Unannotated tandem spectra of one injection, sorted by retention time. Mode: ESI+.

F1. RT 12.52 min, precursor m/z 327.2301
(139.149 12), (180.185 14), (186.151 10), (192.192 15), (237.228 12), (248.241 16), (284.295 14), (285.280 12), (287.320 13), (315.154 11), (325.235 20), (325.276 16), (325.311 12), (327.227 100)

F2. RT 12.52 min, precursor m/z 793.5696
(104.106 8), (150.129 8), (173.120 6), (184.075 6), (185.096 6), (192.962 6), (445.290 7), (468.885 6), (480.261 7), (554.184 6), (660.154 6), (777.502 7), (789.638 9), (793.568 100)

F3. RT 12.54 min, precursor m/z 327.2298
(121.098 5), (136.079 6), (156.981 7), (163.160 5), (164.150 10), (173.136 10), (186.159 6), (196.174 7), (266.259 11), (284.268 8), (286.309 5), (322.849 7), (325.268 6), (327.225 100)

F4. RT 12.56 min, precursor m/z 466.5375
(95.085 12), (135.120 9), (162.911 9), (184.077 11), (242.285 8), (248.050 9), (265.170 11), (304.964 9), (328.896 10), (337.181 11), (368.316 9), (426.152 10), (449.432 8), (466.531 100)

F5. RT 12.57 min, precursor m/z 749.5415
(184.071 7), (199.016 5), (259.237 6), (327.226 5), (327.817 5), (364.238 6), (419.246 5), (543.897 4), (546.788 5), (547.626 5), (607.506 5), (609.509 5), (747.106 5), (749.537 100)

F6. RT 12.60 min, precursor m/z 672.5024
(155.008 35), (226.952 20), (262.929 19), (297.243 31), (325.274 100), (326.274 52), (348.229 18), (349.231 21), (365.132 19), (376.257 25), (531.484 32), (532.477 18), (670.454 74), (670.953 20)

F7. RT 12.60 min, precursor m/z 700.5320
(95.052 14), (105.064 12), (121.105 14), (125.099 12), (184.074 100), (294.275 12), (325.271 45), (326.276 25), (376.257 37), (390.337 13), (391.317 13), (561.531 12), (697.484 23), (700.526 17)

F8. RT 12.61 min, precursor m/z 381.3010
(105.068 7), (111.042 8), (135.113 8), (163.005 8), (171.063 9), (185.009 8), (240.032 8), (254.926 9), (255.069 8), (321.121 8), (336.164 8), (349.280 10), (364.255 16), (381.298 100)

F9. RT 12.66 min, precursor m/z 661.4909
(121.096 7), (181.121 8), (207.015 7), (215.140 9), (230.040 9), (233.169 7), (256.036 9), (301.141 7), (301.170 7), (330.840 8), (350.244 8), (359.220 8), (592.424 7), (661.485 100)

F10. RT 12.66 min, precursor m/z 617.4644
(135.005 5), (226.956 5), (271.228 11), (350.241 7), (350.952 6), (351.968 6), (413.978 7), (477.991 8), (540.007 15), (557.162 8), (558.018 7), (558.156 8), (615.331 8), (617.459 100)

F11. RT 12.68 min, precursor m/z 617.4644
(127.987 4), (270.152 4), (288.993 4), (331.948 4), (350.240 4), (393.963 6), (415.968 6), (475.995 4), (477.994 16), (540.004 12), (557.177 6), (558.019 10), (615.424 4), (617.458 100)

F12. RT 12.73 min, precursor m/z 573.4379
(133.094 10), (173.083 11), (177.120 10), (182.132 12), (224.910 7), (237.118 8), (304.936 9), (342.190 9), (367.350 8), (386.806 8), (539.339 9), (553.358 15), (553.664 10), (573.436 100)

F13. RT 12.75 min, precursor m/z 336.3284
(109.100 21), (121.100 17), (123.114 11), (137.130 12), (139.114 14), (170.149 14), (177.169 11), (196.166 14), (203.179 16), (240.233 18), (301.290 35), (319.298 100), (320.305 38), (336.327 53)

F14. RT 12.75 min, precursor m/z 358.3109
(184.071 29), (191.139 8), (216.924 7), (230.064 8), (249.261 8), (267.268 7), (279.282 7), (312.165 8), (317.983 7), (338.302 9), (339.233 7), (341.296 7), (356.386 8), (358.307 100)

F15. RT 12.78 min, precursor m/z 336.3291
(95.084 16), (109.100 14), (123.120 9), (149.134 11), (156.141 13), (163.147 10), (175.145 10), (189.160 10), (193.162 12), (224.198 12), (301.289 21), (319.299 100), (320.305 19), (321.305 13)

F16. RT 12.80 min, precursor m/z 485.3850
(168.111 11), (174.080 16), (184.077 11), (197.078 14), (226.953 10), (259.914 11), (289.098 11), (354.919 17), (367.373 11), (372.909 12), (482.348 11), (483.304 14), (483.544 14), (485.381 100)

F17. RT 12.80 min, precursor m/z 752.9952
(184.073 43), (265.971 10), (270.978 11), (308.295 14), (415.189 12), (442.254 11), (442.355 11), (577.383 12), (600.316 16), (617.301 12), (750.438 11), (750.539 17), (750.918 11), (752.991 100)

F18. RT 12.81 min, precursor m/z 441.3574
(121.094 7), (156.996 12), (269.860 8), (302.210 8), (351.261 7), (353.832 8), (381.221 7), (413.236 10), (438.333 8), (438.454 7), (438.507 8), (438.771 9), (439.371 7), (441.354 100)

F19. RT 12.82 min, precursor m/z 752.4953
(158.967 9), (163.150 10), (164.005 11), (184.071 16), (247.013 10), (253.289 9), (268.965 9), (325.272 14), (607.504 11), (611.539 9), (691.447 9), (711.019 10), (749.414 14), (752.490 100)

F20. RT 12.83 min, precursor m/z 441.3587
(135.009 11), (168.938 8), (186.890 7), (205.190 10), (243.942 7), (287.976 10), (288.919 10), (297.764 10), (305.979 8), (401.336 7), (403.308 7), (438.506 16), (439.514 12), (441.357 100)

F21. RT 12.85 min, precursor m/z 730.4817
(146.978 11), (149.130 7), (184.074 11), (226.956 12), (255.050 6), (291.883 7), (543.490 8), (548.954 6), (670.503 7), (727.508 8), (727.578 8), (728.501 8), (728.567 16), (730.475 100)

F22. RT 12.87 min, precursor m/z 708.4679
(158.967 4), (184.073 28), (216.924 4), (218.063 4), (244.950 4), (336.208 5), (502.815 4), (505.519 4), (704.575 6), (705.586 10), (705.647 3), (705.986 5), (706.589 5), (708.461 100)

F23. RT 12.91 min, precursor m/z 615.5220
(184.886 20), (235.174 35), (278.185 100), (339.145 22), (343.129 20), (353.926 18), (446.773 20), (505.134 19), (555.174 22), (555.482 39), (558.161 21), (559.528 19), (611.882 19), (615.517 94)

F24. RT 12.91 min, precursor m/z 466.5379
(99.045 11), (200.859 9), (212.991 10), (270.976 13), (298.306 10), (315.005 9), (317.050 8), (329.206 8), (330.261 8), (420.787 9), (431.452 7), (463.312 7), (464.341 12), (466.535 100)

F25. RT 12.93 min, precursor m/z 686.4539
(135.005 7), (184.071 20), (216.936 6), (220.107 6), (234.935 6), (271.219 7), (286.994 6), (336.179 6), (574.727 8), (615.503 6), (649.408 6), (683.552 6), (684.530 8), (686.448 100)

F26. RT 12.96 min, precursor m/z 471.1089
(116.055 24), (134.073 11), (172.118 59), (202.093 10), (277.943 18), (336.936 25), (341.164 12), (365.404 10), (395.156 13), (398.396 15), (433.298 11), (468.460 12), (469.388 20), (471.111 100)

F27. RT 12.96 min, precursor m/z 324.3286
(97.066 13), (135.119 15), (136.085 17), (149.135 15), (163.149 13), (169.154 16), (179.189 15), (212.218 15), (253.178 15), (268.272 16), (285.277 17), (286.316 20), (307.302 18), (324.330 100)

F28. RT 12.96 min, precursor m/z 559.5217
(135.006 12), (200.953 11), (236.095 12), (260.938 9), (270.980 18), (289.304 8), (337.158 10), (353.982 9), (354.902 12), (362.924 9), (465.827 12), (492.967 9), (521.916 8), (559.521 100)

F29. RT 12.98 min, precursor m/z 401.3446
(105.071 8), (135.114 15), (151.114 10), (157.101 19), (197.135 14), (252.191 11), (275.242 10), (327.994 9), (372.253 14), (378.751 10), (380.892 9), (383.335 9), (389.764 12), (401.346 100)

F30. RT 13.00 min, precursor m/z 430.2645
(100.080 10), (134.997 8), (158.020 11), (158.966 19), (184.885 10), (226.952 56), (358.308 100), (359.307 22), (374.224 11), (382.302 13), (394.285 22), (396.282 9), (415.359 9), (427.410 8)

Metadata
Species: Actinomyces naeslundii
MS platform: maXis
Sample: medium: SHI medium; material: bacterial culture extract
Data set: Actinomyces naeslundi oral isolate
Accession: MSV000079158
